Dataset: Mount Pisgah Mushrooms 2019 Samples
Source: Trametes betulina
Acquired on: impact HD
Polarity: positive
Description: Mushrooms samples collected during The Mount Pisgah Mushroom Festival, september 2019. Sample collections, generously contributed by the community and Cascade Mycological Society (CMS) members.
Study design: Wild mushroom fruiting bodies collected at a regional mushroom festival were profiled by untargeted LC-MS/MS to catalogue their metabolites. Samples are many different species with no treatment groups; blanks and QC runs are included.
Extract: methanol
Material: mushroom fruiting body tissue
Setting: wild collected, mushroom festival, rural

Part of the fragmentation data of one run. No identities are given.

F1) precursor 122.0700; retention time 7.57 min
77.0067 : 624, 78.0089 : 113, 79.0231 : 333, 80.0187 : 62, 95.0198 : 303, 96.0155 : 57, 102.0168 : 41, 103.0258 : 694, 104.0298 : 206, 105.0156 : 256, 105.0412 : 999, 106.0458 : 132

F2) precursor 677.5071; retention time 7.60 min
104.0261 : 17, 128.0072 : 21, 133.0607 : 18, 176.0421 : 20, 184.9563 : 24, 193.0617 : 18, 197.0588 : 19, 211.0754 : 16, 211.1128 : 18, 237.0927 : 16, 389.1881 : 16, 435.2770 : 113, 544.4702 : 18, 572.4644 : 23, 590.4713 : 70, 591.4688 : 18, 615.4937 : 19, 645.4915 : 16, 659.5039 : 21, 660.5035 : 18, 675.3318 : 16, 675.4279 : 23, 675.5179 : 18, 675.5557 : 22, 677.5082 : 999

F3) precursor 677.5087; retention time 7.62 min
89.0305 : 13, 128.0061 : 19, 176.0452 : 15, 205.0640 : 14, 281.1023 : 13, 326.7672 : 14, 348.2381 : 34, 418.2661 : 11, 435.2747 : 180, 436.2803 : 47, 572.4717 : 11, 573.4604 : 17, 574.4675 : 12, 590.4748 : 141, 591.4772 : 49, 592.4766 : 12, 659.4977 : 37, 660.5060 : 11, 674.5928 : 12, 675.3964 : 15, 675.5488 : 14, 677.5101 : 999

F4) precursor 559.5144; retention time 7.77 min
109.0740 : 23, 134.9777 : 35, 162.0284 : 33, 176.0432 : 32, 184.9626 : 28, 191.0098 : 27, 192.9921 : 24, 223.0820 : 24, 231.0499 : 27, 247.0370 : 23, 256.2443 : 34, 282.2635 : 40, 300.2735 : 33, 538.5217 : 64, 539.5395 : 30, 557.4351 : 106, 557.5065 : 30, 559.5149 : 999

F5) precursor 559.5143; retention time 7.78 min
82.9168 : 45, 122.0707 : 58, 123.0156 : 31, 123.0753 : 37, 145.0526 : 33, 146.8865 : 34, 162.0268 : 68, 176.0472 : 86, 184.9616 : 77, 192.9895 : 43, 237.0962 : 46, 256.2545 : 36, 264.2527 : 84, 280.2520 : 37, 282.2660 : 167, 300.2809 : 61, 318.2869 : 34, 365.0923 : 33, 499.2732 : 34, 538.5175 : 97, 539.5211 : 49, 557.2989 : 33, 557.4330 : 78, 559.5147 : 999

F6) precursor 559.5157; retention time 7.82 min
80.9191 : 32, 122.0705 : 42, 162.0266 : 67, 176.0433 : 60, 177.0860 : 28, 184.9594 : 49, 209.0612 : 33, 556.3768 : 34, 557.3309 : 34, 557.4415 : 71, 559.5156 : 999

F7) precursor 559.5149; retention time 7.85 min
169.0380 : 41, 176.0437 : 47, 184.9588 : 92, 190.0251 : 32, 557.4308 : 62, 557.4995 : 53, 559.5157 : 999

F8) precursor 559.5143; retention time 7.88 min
105.0402 : 29, 133.9911 : 24, 145.0519 : 26, 146.8868 : 34, 162.0275 : 36, 176.0446 : 69, 184.9587 : 47, 192.9904 : 33, 242.9241 : 28, 341.2018 : 23, 538.5215 : 33, 557.3272 : 36, 557.4357 : 119, 559.5138 : 999

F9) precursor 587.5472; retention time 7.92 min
64.9450 : 19, 133.9998 : 18, 145.0522 : 18, 162.0275 : 43, 184.9593 : 30, 191.0110 : 18, 205.0415 : 20, 235.1097 : 18, 329.1262 : 23, 587.5471 : 999

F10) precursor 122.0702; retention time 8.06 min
77.0067 : 472, 78.0099 : 58, 79.0226 : 244, 95.0200 : 137, 103.0257 : 938, 104.0285 : 138, 105.0158 : 211, 105.0417 : 999, 106.0435 : 149, 107.0407 : 52

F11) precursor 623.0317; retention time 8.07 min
80.9159 : 76, 133.9945 : 91, 145.0523 : 141, 184.9561 : 115, 247.9152 : 70, 274.9127 : 74, 282.2652 : 173, 331.9434 : 191, 339.1813 : 69, 373.9613 : 95, 391.9642 : 84, 393.9594 : 175, 413.9669 : 176, 415.9680 : 272, 455.9820 : 258, 457.9760 : 74, 475.9907 : 281, 477.0044 : 92, 477.9843 : 552, 537.5422 : 71, 540.0038 : 998, 558.0219 : 453, 559.0168 : 106, 619.4493 : 104, 620.4370 : 103, 621.4019 : 69, 621.4699 : 69, 623.0308 : 999

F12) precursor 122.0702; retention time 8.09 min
77.0074 : 599, 78.0105 : 75, 79.0228 : 251, 80.0183 : 40, 95.0195 : 262, 103.0263 : 486, 105.0169 : 338, 105.0417 : 999, 106.0453 : 236, 107.0342 : 45

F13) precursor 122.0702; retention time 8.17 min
77.0074 : 545, 79.0231 : 420, 80.0207 : 96, 95.0193 : 326, 103.0260 : 784, 105.0157 : 308, 105.0413 : 999, 106.0453 : 183

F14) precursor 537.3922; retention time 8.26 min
133.9925 : 53, 135.0529 : 41, 137.0308 : 37, 161.9907 : 51, 162.0283 : 120, 176.0101 : 41, 176.0440 : 209, 184.9598 : 164, 282.2643 : 247, 283.2611 : 57, 284.2805 : 45, 299.2932 : 40, 341.1919 : 74, 352.0665 : 36, 369.1975 : 44, 370.2250 : 37, 426.7919 : 39, 499.2726 : 63, 535.3411 : 48, 537.3922 : 999

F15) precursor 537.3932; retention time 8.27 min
105.0421 : 26, 122.0692 : 31, 123.0129 : 20, 132.9583 : 39, 162.0278 : 45, 176.0099 : 35, 176.0446 : 85, 184.8669 : 22, 184.9593 : 110, 193.0641 : 21, 242.9219 : 32, 281.2794 : 21, 282.2641 : 148, 283.2563 : 43, 291.1061 : 21, 299.2889 : 22, 311.2851 : 30, 347.1721 : 21, 365.0911 : 22, 489.8061 : 27, 535.3132 : 40, 535.3577 : 26, 537.3916 : 999

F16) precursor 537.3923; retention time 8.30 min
71.0545 : 18, 105.0417 : 17, 122.0708 : 39, 132.9620 : 26, 133.9937 : 31, 162.0270 : 30, 176.0476 : 32, 184.9613 : 68, 190.0335 : 19, 200.9573 : 24, 256.2520 : 35, 277.1760 : 17, 282.2662 : 139, 283.2462 : 42, 283.2690 : 39, 291.1118 : 18, 299.2962 : 23, 341.1951 : 32, 365.1015 : 23, 499.2711 : 21, 535.2856 : 31, 535.3248 : 23, 537.3925 : 999

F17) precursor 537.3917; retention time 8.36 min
102.0602 : 9, 119.0606 : 15, 122.0643 : 13, 162.0287 : 20, 176.0458 : 44, 184.9612 : 45, 237.0958 : 13, 242.9222 : 13, 256.2479 : 18, 265.0957 : 10, 281.2786 : 12, 282.2669 : 35, 283.2676 : 15, 284.2837 : 11, 299.2931 : 11, 369.1972 : 11, 479.2711 : 11, 499.2720 : 13, 534.4058 : 12, 537.3919 : 999

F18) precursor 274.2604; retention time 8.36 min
102.0597 : 56, 106.0573 : 209, 191.0682 : 69, 218.0871 : 56, 233.1133 : 55, 256.2490 : 263, 274.2607 : 999

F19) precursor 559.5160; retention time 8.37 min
134.9771 : 24, 158.9428 : 28, 161.9889 : 26, 162.0227 : 23, 176.0159 : 25, 176.0446 : 36, 184.9584 : 46, 242.8353 : 24, 324.0351 : 23, 326.9087 : 25, 557.4409 : 95, 557.4987 : 134, 559.5137 : 999

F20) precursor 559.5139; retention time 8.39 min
133.9920 : 42, 161.9968 : 30, 162.0271 : 39, 176.0462 : 37, 184.9589 : 122, 338.0465 : 32, 341.1896 : 28, 370.9846 : 25, 500.2693 : 23, 557.4367 : 155, 557.5029 : 92, 559.5144 : 999

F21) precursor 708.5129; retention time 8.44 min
160.0130 : 38, 162.0284 : 66, 175.0202 : 32, 176.0130 : 51, 176.0468 : 69, 383.1320 : 61, 439.1977 : 111, 440.2022 : 39, 495.2643 : 605, 496.2656 : 312, 551.3277 : 863, 552.3287 : 388, 553.3333 : 93, 607.3903 : 999, 608.3923 : 430, 609.3989 : 80, 650.4437 : 60, 652.4585 : 37, 663.4570 : 729, 664.4601 : 352, 665.4592 : 77, 705.4692 : 33, 705.5096 : 78, 705.5519 : 44

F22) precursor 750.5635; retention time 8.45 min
88.0818 : 428, 160.9807 : 57, 162.0247 : 77, 176.0450 : 84, 184.8641 : 67, 184.9603 : 91, 365.1844 : 55, 439.1977 : 75, 495.2608 : 446, 496.2710 : 291, 497.2640 : 58, 551.3283 : 868, 552.3278 : 354, 581.2762 : 61, 607.3881 : 999, 608.3940 : 373, 609.3964 : 71, 663.4518 : 622, 664.4586 : 601, 665.4578 : 139, 685.4603 : 57, 747.5633 : 54, 750.5569 : 118

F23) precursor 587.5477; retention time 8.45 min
123.0158 : 20, 133.9959 : 35, 162.0281 : 41, 184.8674 : 24, 184.9621 : 102, 242.9212 : 23, 459.3309 : 25, 558.0110 : 21, 585.5301 : 37, 587.5452 : 999

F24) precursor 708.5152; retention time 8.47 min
133.9955 : 45, 176.0459 : 64, 184.9570 : 29, 191.0093 : 27, 192.9929 : 34, 195.0835 : 26, 333.1526 : 29, 383.1321 : 27, 437.1882 : 67, 439.1961 : 128, 440.1991 : 29, 495.2622 : 745, 496.2654 : 165, 497.2630 : 44, 551.3263 : 999, 552.3301 : 389, 553.3369 : 81, 607.3915 : 923, 608.3937 : 475, 609.4033 : 69, 610.4073 : 26, 650.4500 : 39, 663.3185 : 30, 663.4554 : 891, 664.4582 : 440, 665.4653 : 90, 705.5353 : 51, 708.5115 : 36

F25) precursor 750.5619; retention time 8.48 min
86.0658 : 157, 88.0816 : 636, 89.0874 : 77, 123.0162 : 46, 133.9934 : 108, 162.0261 : 39, 176.0109 : 50, 176.0432 : 86, 192.9890 : 39, 409.2201 : 39, 439.2004 : 94, 495.2149 : 41, 495.2610 : 415, 496.2673 : 310, 551.3265 : 725, 552.3300 : 208, 553.3329 : 42, 581.2919 : 52, 607.3914 : 999, 608.3952 : 390, 609.4027 : 81, 663.4553 : 947, 664.4592 : 423, 665.4717 : 108, 666.4776 : 50, 685.4490 : 81, 747.4997 : 40, 750.5559 : 78

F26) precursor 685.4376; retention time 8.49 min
683.4367 : 27, 685.4369 : 999

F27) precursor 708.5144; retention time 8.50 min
176.0437 : 28, 439.1963 : 139, 440.2023 : 21, 495.2621 : 831, 496.2653 : 321, 497.2635 : 44, 551.3255 : 989, 552.3322 : 433, 553.3309 : 91, 607.3911 : 999, 608.3939 : 462, 609.3949 : 88, 663.4539 : 793, 664.4576 : 450, 665.4587 : 123, 674.6071 : 24, 708.5147 : 20

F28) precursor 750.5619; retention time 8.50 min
71.0548 : 20, 86.0672 : 80, 88.0820 : 574, 89.0855 : 46, 162.0300 : 27, 176.0448 : 42, 242.9240 : 29, 439.1941 : 85, 440.2038 : 28, 495.2620 : 495, 496.2704 : 164, 507.0303 : 22, 551.3269 : 862, 552.3298 : 249, 553.3314 : 83, 607.3199 : 24, 607.3912 : 999, 608.3973 : 425, 609.4002 : 52, 663.4547 : 787, 664.4590 : 364, 665.4625 : 106, 666.4669 : 22, 685.4402 : 25, 686.4470 : 43, 748.5495 : 33, 750.5594 : 118

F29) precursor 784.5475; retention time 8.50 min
103.0250 : 31, 105.0198 : 26, 105.0416 : 738, 106.0451 : 77, 122.0704 : 999, 123.0720 : 133, 124.0605 : 238, 125.0569 : 36, 158.9402 : 21, 176.0447 : 42, 439.1979 : 28, 495.2616 : 280, 496.2661 : 81, 551.3284 : 285, 552.3309 : 187, 607.3929 : 372, 608.3921 : 180, 609.3931 : 48, 663.4565 : 405, 664.4568 : 192, 665.4626 : 90

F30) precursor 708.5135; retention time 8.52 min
176.0416 : 24, 184.9593 : 22, 383.1315 : 21, 439.1976 : 132, 440.1994 : 26, 495.2624 : 850, 496.2662 : 248, 497.2631 : 32, 551.3267 : 999, 552.3280 : 370, 553.3361 : 83, 607.3909 : 982, 608.3929 : 487, 609.3942 : 59, 610.3922 : 25, 663.4539 : 637, 664.4581 : 338, 665.4556 : 48, 705.5237 : 22, 708.5109 : 42

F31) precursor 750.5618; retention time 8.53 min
71.0515 : 33, 86.0655 : 52, 88.0819 : 671, 89.0861 : 41, 133.9938 : 41, 340.1805 : 27, 439.1933 : 165, 440.1990 : 24, 484.2251 : 27, 495.2625 : 812, 496.2629 : 155, 497.2631 : 56, 551.3265 : 925, 552.3329 : 375, 553.3290 : 86, 607.3892 : 999, 608.3917 : 321, 609.3978 : 129, 663.4553 : 788, 664.4598 : 387, 665.4614 : 113, 685.4351 : 79, 686.4462 : 25

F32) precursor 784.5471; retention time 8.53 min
77.0068 : 24, 103.0247 : 31, 105.0416 : 871, 106.0443 : 69, 122.0700 : 999, 123.0288 : 28, 123.0733 : 95, 124.0605 : 280, 125.0635 : 39, 176.0434 : 52, 437.1941 : 25, 495.2601 : 148, 496.2641 : 84, 551.3250 : 353, 552.3309 : 132, 553.3392 : 41, 607.3927 : 287, 608.3919 : 131, 609.3892 : 51, 651.4461 : 26, 663.4554 : 367, 664.4565 : 168, 665.4599 : 51, 784.5486 : 27

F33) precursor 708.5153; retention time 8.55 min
120.9387 : 33, 133.9960 : 39, 175.0144 : 46, 176.0454 : 114, 184.9578 : 36, 204.0371 : 36, 301.1084 : 35, 339.1464 : 33, 341.2043 : 49, 437.1875 : 77, 439.1960 : 141, 495.2616 : 886, 496.2005 : 34, 496.2683 : 310, 551.3262 : 999, 552.3297 : 426, 553.3286 : 66, 607.3908 : 812, 608.3928 : 314, 609.3928 : 114, 663.4533 : 601, 664.4574 : 365, 665.4580 : 49, 705.5081 : 46, 706.3683 : 32

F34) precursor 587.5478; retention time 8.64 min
90.9458 : 23, 122.0701 : 26, 162.0284 : 79, 184.9581 : 81, 204.0357 : 19, 240.9558 : 19, 267.1069 : 18, 346.9599 : 19, 459.3144 : 47, 587.5450 : 999

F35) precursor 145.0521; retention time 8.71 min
62.8956 : 54, 101.0085 : 42, 103.9260 : 38, 128.0240 : 999, 129.0229 : 220, 145.0520 : 249

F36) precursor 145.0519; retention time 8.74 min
62.8958 : 49, 74.9927 : 30, 77.0064 : 26, 101.0128 : 27, 119.0226 : 35, 121.9391 : 130, 123.9361 : 26, 128.0233 : 999, 129.0214 : 203, 130.0163 : 21, 131.9378 : 31, 145.0513 : 259

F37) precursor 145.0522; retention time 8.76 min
62.8962 : 117, 77.0058 : 27, 101.0108 : 85, 105.0162 : 26, 121.9404 : 81, 128.0244 : 999, 129.0206 : 196, 130.0240 : 42, 131.9372 : 62, 145.0512 : 260

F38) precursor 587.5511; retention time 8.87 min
132.0786 : 28, 133.9941 : 47, 137.0333 : 25, 162.0281 : 40, 176.0446 : 92, 176.9981 : 25, 184.9603 : 118, 200.9552 : 32, 210.0454 : 22, 224.9557 : 36, 252.9663 : 21, 267.1085 : 25, 295.1400 : 24, 437.2058 : 21, 459.3264 : 24, 585.5309 : 70, 587.5469 : 999

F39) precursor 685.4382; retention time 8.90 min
123.0160 : 30, 132.9626 : 39, 133.9949 : 48, 158.9415 : 36, 162.0323 : 28, 176.0444 : 129, 184.9596 : 56, 188.9943 : 29, 297.1013 : 33, 299.2930 : 62, 338.0427 : 39, 346.9579 : 47, 682.2766 : 38, 683.3141 : 34, 683.4371 : 487, 683.5398 : 34, 683.6240 : 49, 685.4390 : 999

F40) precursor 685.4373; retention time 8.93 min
162.0259 : 44, 176.0435 : 118, 184.9624 : 61, 191.0086 : 36, 216.9033 : 41, 295.9927 : 42, 324.0252 : 49, 327.3268 : 31, 338.0591 : 50, 547.4678 : 51, 683.4364 : 531, 685.4385 : 999

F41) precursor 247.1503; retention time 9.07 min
83.0296 : 57, 124.0612 : 999, 148.0630 : 303, 163.0744 : 49, 165.0919 : 87

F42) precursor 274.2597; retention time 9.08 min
88.0449 : 89, 106.0599 : 104, 191.0621 : 88, 193.0841 : 54, 205.0511 : 55, 230.1229 : 92, 233.1200 : 52, 254.2320 : 60, 256.2459 : 134, 274.2578 : 999

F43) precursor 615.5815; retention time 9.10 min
123.0140 : 18, 133.9930 : 25, 162.0269 : 62, 176.0430 : 70, 184.8686 : 26, 184.9587 : 41, 192.9886 : 16, 216.9041 : 49, 226.9381 : 18, 295.9907 : 20, 324.0343 : 16, 612.3193 : 21, 613.3354 : 25, 615.5797 : 999

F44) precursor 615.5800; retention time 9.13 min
133.9942 : 18, 158.9398 : 27, 162.0253 : 18, 176.0412 : 48, 184.9596 : 29, 197.0635 : 17, 210.0304 : 26, 226.9320 : 24, 242.9209 : 19, 252.9545 : 21, 254.0652 : 19, 277.0934 : 17, 334.2304 : 15, 341.1920 : 44, 343.2086 : 17, 559.5149 : 17, 612.3692 : 19, 613.3467 : 41, 615.5795 : 999

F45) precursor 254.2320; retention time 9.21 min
81.0370 : 67, 83.0554 : 60, 95.0552 : 62, 97.0702 : 57, 100.0827 : 127, 109.0491 : 51, 123.0884 : 98, 156.1539 : 126, 184.9603 : 124, 212.2187 : 999, 213.2202 : 198, 252.2141 : 76, 254.2333 : 114

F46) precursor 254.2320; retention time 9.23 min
69.0397 : 49, 95.0564 : 121, 97.0689 : 46, 109.0729 : 61, 123.0898 : 52, 131.0325 : 38, 137.1080 : 60, 156.1523 : 41, 184.9650 : 40, 210.2026 : 83, 212.2185 : 999, 213.2229 : 154, 254.2322 : 193

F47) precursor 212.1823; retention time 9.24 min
69.0377 : 47, 83.0534 : 97, 86.0677 : 102, 95.0567 : 60, 97.0755 : 63, 123.0680 : 69, 130.0422 : 52, 153.0746 : 59, 168.1524 : 58, 170.1682 : 999

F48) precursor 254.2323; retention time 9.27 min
69.0374 : 62, 83.0547 : 132, 95.0558 : 65, 98.0673 : 66, 100.0824 : 39, 109.0764 : 33, 111.0908 : 38, 123.0915 : 36, 128.1183 : 65, 131.0321 : 33, 142.1345 : 45, 172.0679 : 34, 184.8656 : 53, 193.1766 : 33, 210.2042 : 48, 212.2177 : 999, 213.2225 : 214, 254.2328 : 144

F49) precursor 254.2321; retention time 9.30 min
83.0548 : 86, 109.0732 : 112, 115.9380 : 50, 124.9739 : 60, 126.1000 : 77, 140.1173 : 50, 156.1519 : 62, 210.2008 : 105, 212.2188 : 999, 213.2187 : 145, 215.8746 : 69, 254.2328 : 164

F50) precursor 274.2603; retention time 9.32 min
70.0350 : 66, 88.0432 : 59, 102.0625 : 31, 106.0578 : 112, 148.0642 : 44, 189.0947 : 35, 193.0694 : 33, 230.1137 : 33, 230.2296 : 61, 254.2327 : 53, 256.2486 : 148, 274.2611 : 999

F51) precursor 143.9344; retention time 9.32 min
62.8969 : 61, 100.0833 : 192, 116.9463 : 48, 121.9382 : 70, 123.9386 : 55, 126.9392 : 111, 128.0226 : 999, 129.0208 : 135, 131.9351 : 71
